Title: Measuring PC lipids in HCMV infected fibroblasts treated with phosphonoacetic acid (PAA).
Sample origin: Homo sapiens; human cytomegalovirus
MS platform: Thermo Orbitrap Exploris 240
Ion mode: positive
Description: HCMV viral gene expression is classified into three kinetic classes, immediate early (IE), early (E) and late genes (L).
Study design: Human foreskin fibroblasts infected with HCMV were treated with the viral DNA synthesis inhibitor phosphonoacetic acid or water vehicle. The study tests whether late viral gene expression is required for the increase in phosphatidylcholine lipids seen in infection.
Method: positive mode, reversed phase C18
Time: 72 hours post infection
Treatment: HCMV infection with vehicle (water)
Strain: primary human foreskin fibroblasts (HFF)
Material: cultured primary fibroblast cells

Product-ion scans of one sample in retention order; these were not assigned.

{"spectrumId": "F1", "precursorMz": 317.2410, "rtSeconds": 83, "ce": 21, "mz": [82.0169, 86.9536, 102.1278, 107.0092, 134.9808, 202.0780, 245.7469, 295.8307, 299.1630], "y": [227, 214, 879, 217, 239, 1000, 241, 236, 228]}

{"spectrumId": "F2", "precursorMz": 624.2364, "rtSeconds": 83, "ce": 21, "mz": [66.0801, 118.8538, 175.1948, 202.0781, 203.0859, 213.9257, 221.0849, 225.0429, 239.0945, 248.2822, 295.1040, 624.2361], "y": [189, 204, 176, 1000, 254, 190, 308, 284, 451, 176, 228, 729]}

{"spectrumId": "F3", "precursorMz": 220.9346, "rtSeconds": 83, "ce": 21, "mz": [90.9767, 107.0218, 108.1488, 202.0780, 203.0860], "y": [605, 158, 157, 1000, 199]}

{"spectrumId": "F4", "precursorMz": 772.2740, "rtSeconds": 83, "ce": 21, "mz": [91.9405, 191.2327, 202.0775, 203.0845, 234.2518, 276.3012, 283.7950, 358.2346, 482.2573, 496.1548, 772.2773], "y": [172, 192, 1000, 179, 161, 156, 163, 165, 177, 149, 371]}

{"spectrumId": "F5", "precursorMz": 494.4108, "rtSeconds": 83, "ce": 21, "mz": [104.0201, 155.1697, 166.9038, 181.1100, 202.0772, 249.2608, 353.1021, 459.4462], "y": [213, 193, 198, 184, 1000, 187, 186, 193]}

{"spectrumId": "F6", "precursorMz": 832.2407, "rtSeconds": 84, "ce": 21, "mz": [92.0974, 126.1059, 170.0247, 202.0780, 203.0860, 221.0847, 239.0953, 281.0517, 299.0618, 353.7904, 355.0703, 359.0283, 415.0358, 424.6523, 429.0900, 551.2138, 832.2397], "y": [53, 55, 53, 302, 55, 130, 105, 81, 229, 55, 661, 67, 70, 57, 94, 56, 1000]}

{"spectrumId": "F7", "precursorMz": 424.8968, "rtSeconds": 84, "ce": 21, "mz": [55.9230, 70.0447, 158.9643, 164.8181, 202.0779, 203.0827, 288.9230, 292.8080, 295.2447, 317.0807, 330.1024, 424.8977], "y": [187, 160, 600, 182, 1000, 153, 222, 193, 213, 164, 200, 301]}

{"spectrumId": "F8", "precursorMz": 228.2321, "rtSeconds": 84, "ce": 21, "mz": [110.9714, 149.1043, 202.0777, 228.2320], "y": [55, 57, 375, 1000]}

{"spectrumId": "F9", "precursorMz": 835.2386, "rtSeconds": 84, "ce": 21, "mz": [104.0910, 123.0228, 131.1086, 176.9355, 187.9715, 192.8624, 202.0778, 203.0857, 324.2126], "y": [213, 192, 199, 174, 194, 178, 1000, 325, 225]}

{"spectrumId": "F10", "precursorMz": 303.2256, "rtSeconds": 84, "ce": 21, "mz": [54.0207, 80.0446, 102.1279, 149.8616, 202.0775, 203.0832, 204.2515, 259.7683], "y": [198, 184, 292, 172, 1000, 230, 167, 183]}

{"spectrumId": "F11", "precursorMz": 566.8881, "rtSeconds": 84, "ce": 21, "mz": [59.9993, 92.9614, 100.0104, 175.0937, 180.9752, 193.0724, 202.0776, 203.0818, 225.1905, 305.6726, 417.9178], "y": [150, 131, 141, 135, 134, 156, 1000, 162, 143, 131, 145]}

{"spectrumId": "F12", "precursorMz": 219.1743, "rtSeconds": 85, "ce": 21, "mz": [65.9111, 177.0914, 219.1742], "y": [46, 49, 1000]}

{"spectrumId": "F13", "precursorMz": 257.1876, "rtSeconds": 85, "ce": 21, "mz": [63.0133, 80.9478, 82.9450, 138.9066, 140.9035, 195.0123, 198.8621, 202.0656, 203.0854, 257.1875], "y": [72, 586, 208, 126, 95, 100, 146, 207, 760, 1000]}

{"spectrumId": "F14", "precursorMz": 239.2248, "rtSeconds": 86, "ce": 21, "mz": [100.0320, 102.1277, 103.9314, 127.1658, 203.0850], "y": [52, 1000, 64, 65, 632]}

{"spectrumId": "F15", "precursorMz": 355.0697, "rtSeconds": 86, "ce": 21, "mz": [69.0526, 167.0976, 221.0029, 244.2296, 285.0101, 288.9738, 303.0044, 350.2346, 355.0694], "y": [87, 73, 76, 81, 134, 82, 90, 83, 1000]}

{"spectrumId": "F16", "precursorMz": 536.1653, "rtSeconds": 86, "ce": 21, "mz": [59.9314, 102.9623, 117.0535, 129.0816, 149.0445, 258.0107, 299.0620, 314.0715, 370.3804, 397.0508, 415.0360, 503.1080, 536.1638], "y": [463, 366, 418, 426, 537, 389, 537, 383, 394, 456, 555, 457, 1000]}

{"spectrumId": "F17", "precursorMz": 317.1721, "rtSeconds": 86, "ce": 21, "mz": [50.9864, 78.1062, 80.9477, 147.9300, 196.9347, 203.0853, 285.0792, 317.1728], "y": [105, 118, 117, 99, 97, 1000, 107, 185]}

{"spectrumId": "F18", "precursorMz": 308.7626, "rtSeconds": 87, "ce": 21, "mz": [64.0677, 79.0811, 80.9478, 82.9449, 94.0282, 100.1309, 137.9340, 177.1223, 203.0856, 247.0289, 266.2169, 290.9421, 308.7623], "y": [96, 86, 1000, 232, 86, 104, 85, 88, 854, 88, 110, 90, 304]}

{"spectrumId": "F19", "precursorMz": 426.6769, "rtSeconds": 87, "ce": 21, "mz": [66.0378, 75.9657, 76.9694, 80.9480, 83.9627, 118.8361, 132.8892, 147.0780, 203.0851, 216.1203, 233.2230, 368.7201, 426.6769], "y": [141, 123, 127, 261, 129, 117, 108, 139, 1000, 118, 138, 196, 168]}

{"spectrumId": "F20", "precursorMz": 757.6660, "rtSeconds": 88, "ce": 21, "mz": [115.9362, 136.8833, 136.9608, 149.0452, 174.0512, 221.0855, 239.0946, 281.0515, 299.0617, 307.9972, 355.0699, 359.0264, 380.3284, 415.0373, 429.0881, 503.1082], "y": [131, 126, 114, 419, 118, 279, 273, 459, 1000, 142, 455, 602, 121, 599, 631, 319]}

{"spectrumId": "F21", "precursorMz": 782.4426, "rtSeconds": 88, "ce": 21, "mz": [91.0228, 99.9083, 125.9754, 151.0765, 196.8656, 254.8237, 256.8213, 258.8182, 312.7821, 314.7801, 372.7377, 374.7348, 430.6960, 432.6933, 488.6546, 490.6536, 548.6107, 550.6053, 606.5732, 608.5706, 634.3283, 664.5253, 666.5252, 782.4416], "y": [39, 33, 32, 43, 77, 118, 149, 83, 39, 103, 70, 73, 130, 184, 84, 123, 105, 50, 44, 48, 38, 50, 70, 1000]}

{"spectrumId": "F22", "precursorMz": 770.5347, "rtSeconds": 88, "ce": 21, "mz": [254.8245, 256.8212, 296.8716, 340.2044, 428.6974, 548.6112, 577.4919, 662.5341, 664.5293], "y": [376, 262, 235, 213, 254, 250, 234, 279, 1000]}

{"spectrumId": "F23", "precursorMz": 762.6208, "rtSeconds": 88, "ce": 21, "mz": [232.9288, 432.6926, 455.4921, 548.6091, 550.6099, 713.1392], "y": [527, 594, 502, 1000, 975, 521]}

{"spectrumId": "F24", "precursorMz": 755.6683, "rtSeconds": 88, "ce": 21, "mz": [82.9447, 129.1073, 345.3070, 405.9033, 442.0382, 464.7343, 495.3735, 658.0186], "y": [819, 756, 909, 787, 885, 862, 791, 1000]}

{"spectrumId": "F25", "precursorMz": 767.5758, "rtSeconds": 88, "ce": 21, "mz": [82.9279, 256.8199, 372.7403, 402.8090, 488.6554, 490.6524, 492.6526, 606.5701, 608.5685], "y": [332, 418, 357, 335, 619, 758, 326, 925, 1000]}

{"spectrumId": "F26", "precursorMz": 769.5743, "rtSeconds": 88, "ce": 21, "mz": [203.0850, 297.1045, 374.7356, 608.5631, 610.5603], "y": [1000, 188, 265, 643, 326]}

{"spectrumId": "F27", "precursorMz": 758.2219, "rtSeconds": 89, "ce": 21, "mz": [149.0451, 172.1801, 203.0850, 221.0844, 225.0437, 239.0945, 281.0508, 285.0090, 299.0612, 331.1019, 341.0177, 344.9758, 355.0699, 359.0285, 379.7924, 415.0361, 429.0879, 503.1053, 653.5255, 758.2217], "y": [80, 28, 145, 64, 56, 49, 189, 29, 275, 26, 71, 27, 123, 137, 26, 107, 84, 115, 28, 1000]}

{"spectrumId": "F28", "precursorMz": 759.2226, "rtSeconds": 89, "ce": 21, "mz": [149.0448, 167.0555, 179.0369, 239.0960, 281.0507, 299.0620, 300.0620, 307.9733, 355.0692, 356.0708, 359.0287, 360.0282, 415.0353, 416.0364, 429.0891, 430.0897, 504.1066, 759.2224], "y": [43, 47, 34, 43, 120, 204, 136, 36, 86, 75, 110, 36, 49, 64, 63, 74, 79, 1000]}

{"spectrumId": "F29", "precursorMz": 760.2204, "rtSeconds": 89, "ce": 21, "mz": [99.9292, 102.1169, 149.0451, 202.0886, 215.8123, 221.0845, 249.1781, 281.0515, 283.0485, 285.0110, 299.0620, 300.0623, 301.0604, 341.0190, 356.0723, 357.0680, 359.0292, 361.0290, 393.2539, 415.0373, 416.0386, 417.0349, 429.0870, 431.0879, 505.1043, 546.6124, 548.6101, 760.2204], "y": [53, 54, 67, 83, 47, 81, 54, 84, 47, 50, 198, 68, 76, 48, 64, 53, 80, 66, 58, 73, 96, 77, 61, 88, 72, 97, 78, 1000]}

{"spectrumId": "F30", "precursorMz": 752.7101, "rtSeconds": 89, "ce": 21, "mz": [80.9477, 152.1060, 162.1674, 281.7789, 480.3349, 508.5586], "y": [1000, 722, 698, 775, 740, 623]}

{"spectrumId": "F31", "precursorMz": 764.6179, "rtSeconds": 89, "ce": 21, "mz": [82.9123, 176.1019, 203.0856, 292.1021, 417.4591, 548.6088, 550.6070, 552.6022, 557.2837, 603.6146, 606.5681], "y": [207, 225, 1000, 269, 293, 277, 466, 247, 237, 297, 299]}

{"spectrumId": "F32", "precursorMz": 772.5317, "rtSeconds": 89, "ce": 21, "mz": [80.9479, 180.1894, 203.0854, 282.8572, 382.1968, 382.6678, 383.3166, 428.7016, 430.6968, 432.6950, 434.6933, 488.6548, 548.6113, 624.8514, 664.5272, 666.5243], "y": [223, 211, 1000, 222, 198, 212, 196, 265, 287, 333, 214, 289, 476, 200, 733, 841]}

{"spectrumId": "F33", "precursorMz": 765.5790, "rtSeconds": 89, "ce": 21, "mz": [102.9245, 116.8927, 166.0615, 179.1983, 202.0888, 219.0033, 319.9787, 359.1349, 390.2743, 412.7855, 429.2962, 488.6553, 554.1666, 578.1572, 604.5718, 606.5707], "y": [238, 210, 219, 226, 393, 226, 234, 231, 241, 259, 243, 481, 271, 241, 628, 1000]}

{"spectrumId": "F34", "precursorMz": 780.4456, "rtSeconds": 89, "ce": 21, "mz": [82.9449, 196.8655, 198.8621, 222.9030, 254.8235, 256.8206, 312.7833, 314.7789, 316.7760, 370.7404, 372.7386, 374.7350, 402.2945, 428.7008, 430.6964, 432.6932, 486.6576, 488.6551, 490.6523, 544.6157, 546.6115, 548.6097, 550.9959, 606.5665, 662.5311, 664.5287, 722.4808, 780.4448], "y": [41, 61, 80, 27, 137, 211, 42, 53, 28, 62, 128, 63, 30, 131, 281, 119, 41, 149, 92, 33, 62, 81, 29, 57, 28, 61, 38, 1000]}

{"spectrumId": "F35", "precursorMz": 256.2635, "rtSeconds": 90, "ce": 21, "mz": [80.9478, 82.9449, 102.0909, 108.8890, 138.9064, 140.9034, 183.8563, 194.0092, 196.8648, 198.8619, 200.1745, 202.0657, 203.0852, 256.2635], "y": [191, 80, 8, 8, 34, 40, 8, 66, 14, 48, 8, 10, 56, 1000]}

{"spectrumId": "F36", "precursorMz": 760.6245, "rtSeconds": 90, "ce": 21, "mz": [95.0524, 149.0444, 184.0736, 269.8383, 281.0515, 299.0617, 300.0631, 301.0601, 341.0162, 355.0703, 361.0284, 417.8960, 430.0909, 431.0899, 448.1747, 505.1068, 525.0228, 546.6118, 752.4562], "y": [238, 362, 623, 247, 507, 1000, 354, 480, 283, 566, 260, 283, 410, 281, 252, 412, 323, 607, 293]}

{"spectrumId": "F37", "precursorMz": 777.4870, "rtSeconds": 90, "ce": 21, "mz": [143.0815, 159.1771, 203.0852, 207.1599, 254.8240, 256.8206, 372.7400, 374.7374, 430.6939, 432.6928, 488.6539, 490.6525, 548.6107, 550.6082, 606.5700, 608.5678, 620.0480, 640.6443, 722.4875, 724.4829], "y": [96, 85, 545, 98, 138, 223, 207, 101, 152, 132, 216, 297, 109, 147, 131, 96, 95, 96, 235, 1000]}

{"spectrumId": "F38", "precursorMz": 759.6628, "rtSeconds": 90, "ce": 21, "mz": [130.1253, 149.0450, 167.0552, 203.0859, 221.0849, 222.0870, 225.0433, 281.0510, 282.0501, 299.0620, 300.0623, 301.0601, 341.0178, 344.9770, 355.0705, 356.0696, 359.0287, 360.0293, 361.0258, 415.0372, 416.0360, 417.0353, 430.0916, 503.1082, 504.1089, 505.1060, 617.0195], "y": [128, 366, 222, 839, 343, 173, 238, 447, 150, 1000, 572, 160, 160, 197, 422, 285, 524, 246, 196, 272, 293, 194, 297, 166, 481, 221, 143]}

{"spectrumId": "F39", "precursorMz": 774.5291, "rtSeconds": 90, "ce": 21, "mz": [113.1185, 135.1421, 345.0627, 430.6964, 432.6942, 550.6056, 561.2079, 666.5277, 668.5202], "y": [189, 196, 226, 232, 447, 427, 233, 1000, 906]}

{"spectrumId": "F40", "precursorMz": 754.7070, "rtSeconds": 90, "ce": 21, "mz": [80.9480, 84.0517, 120.9651, 203.0853, 235.2926, 379.3595, 399.1891, 429.3072, 533.1995, 639.5797], "y": [442, 185, 178, 1000, 168, 160, 140, 159, 151, 181]}

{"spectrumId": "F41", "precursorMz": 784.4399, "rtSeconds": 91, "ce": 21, "mz": [82.9448, 198.8616, 203.0853, 239.9315, 254.8235, 256.8205, 258.8183, 260.8142, 314.7791, 316.7764, 318.7733, 372.7378, 374.7346, 376.7308, 430.6951, 432.6934, 434.6903, 488.6577, 490.6518, 500.0727, 548.6113, 550.6106, 552.6040, 608.5677, 610.5650, 666.5280, 668.5207, 784.4389], "y": [38, 50, 112, 24, 65, 149, 74, 35, 51, 60, 27, 84, 110, 53, 55, 152, 164, 31, 87, 23, 52, 113, 44, 36, 30, 45, 62, 1000]}

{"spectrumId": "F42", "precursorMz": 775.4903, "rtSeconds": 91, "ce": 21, "mz": [108.0657, 108.0701, 203.0856, 254.8239, 256.8211, 370.7403, 372.7383, 430.6954, 488.6555, 490.6537, 577.4029, 606.5715, 712.3289, 720.4924, 722.4849], "y": [95, 109, 669, 315, 273, 158, 259, 144, 310, 169, 110, 171, 115, 257, 1000]}

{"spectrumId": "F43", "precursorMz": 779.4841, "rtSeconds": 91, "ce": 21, "mz": [111.0351, 164.1737, 193.8696, 196.8650, 200.8591, 203.0851, 254.8231, 256.8211, 258.8191, 372.7374, 374.7343, 375.4258, 376.7323, 428.6990, 430.6962, 432.6940, 434.6952, 488.6522, 490.6516, 506.5309, 550.6066, 606.5717, 664.5238, 724.4860, 726.4817], "y": [109, 144, 108, 133, 127, 594, 245, 367, 209, 362, 217, 112, 132, 117, 255, 234, 126, 141, 372, 119, 127, 148, 149, 498, 1000]}

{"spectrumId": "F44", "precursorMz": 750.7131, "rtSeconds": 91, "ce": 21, "mz": [80.9479, 203.0857, 420.0471, 604.8642, 668.4033, 718.8204], "y": [305, 1000, 140, 149, 132, 135]}

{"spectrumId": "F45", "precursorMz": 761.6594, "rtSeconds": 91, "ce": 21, "mz": [80.8770, 128.9280, 184.0732, 218.8932, 254.8215, 268.3374, 282.0524, 300.0615, 301.0599, 315.6776, 333.8735, 359.0290, 492.6507, 506.1076], "y": [450, 535, 859, 532, 651, 467, 503, 666, 1000, 482, 516, 489, 558, 526]}

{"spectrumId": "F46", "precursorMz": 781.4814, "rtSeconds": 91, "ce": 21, "mz": [82.9449, 90.9629, 105.8981, 138.8677, 172.9631, 191.7703, 254.8235, 256.8211, 258.8180, 292.9430, 314.7788, 374.7346, 376.7293, 430.4150, 432.6938, 490.6520, 548.6085, 689.0328, 726.4785, 728.4790], "y": [497, 255, 252, 289, 336, 274, 690, 763, 358, 277, 307, 582, 333, 297, 768, 484, 374, 359, 851, 1000]}

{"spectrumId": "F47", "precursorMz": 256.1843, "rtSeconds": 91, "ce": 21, "mz": [50.0466, 68.9930, 80.9478, 82.9448, 133.8984, 138.9066, 140.9035, 194.0091, 196.8651, 198.8623, 203.0858, 241.8439, 256.1841], "y": [14, 15, 304, 103, 15, 41, 52, 94, 39, 110, 79, 18, 1000]}

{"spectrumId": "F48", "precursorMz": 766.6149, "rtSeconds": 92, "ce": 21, "mz": [84.9634, 94.9175, 115.0148, 185.0066, 365.0931, 550.6069, 552.6050, 606.5682, 608.5652, 660.5317], "y": [444, 490, 439, 441, 425, 681, 1000, 807, 582, 642]}

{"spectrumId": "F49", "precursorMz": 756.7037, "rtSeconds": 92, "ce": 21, "mz": [82.9449, 189.0057, 203.0853, 236.0084, 266.0361, 504.0506, 544.6159, 567.5234], "y": [235, 185, 1000, 204, 189, 205, 263, 245]}

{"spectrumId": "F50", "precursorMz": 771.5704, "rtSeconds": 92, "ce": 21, "mz": [80.9480, 96.8630, 202.2465, 203.0855, 218.2647, 223.8545, 338.7807, 366.2929, 370.7413, 376.7349, 432.6918, 490.6509, 610.5025, 610.5642, 612.5628, 666.5219, 674.9587, 757.1743], "y": [222, 181, 161, 1000, 165, 156, 155, 161, 180, 148, 193, 210, 178, 510, 191, 300, 209, 190]}

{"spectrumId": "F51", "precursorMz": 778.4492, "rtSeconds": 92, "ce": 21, "mz": [82.9450, 84.0907, 96.9572, 97.9390, 196.8652, 198.8622, 203.0852, 254.8229, 256.8209, 312.7833, 314.7788, 370.7404, 372.7392, 428.7012, 430.6958, 484.4664, 486.6584, 488.6551, 546.6147, 597.3943, 604.5715, 660.5313, 662.5294, 668.5227, 669.8049, 778.4468], "y": [47, 36, 32, 35, 103, 46, 236, 214, 101, 99, 122, 90, 87, 209, 284, 48, 93, 164, 69, 45, 59, 57, 109, 51, 43, 1000]}
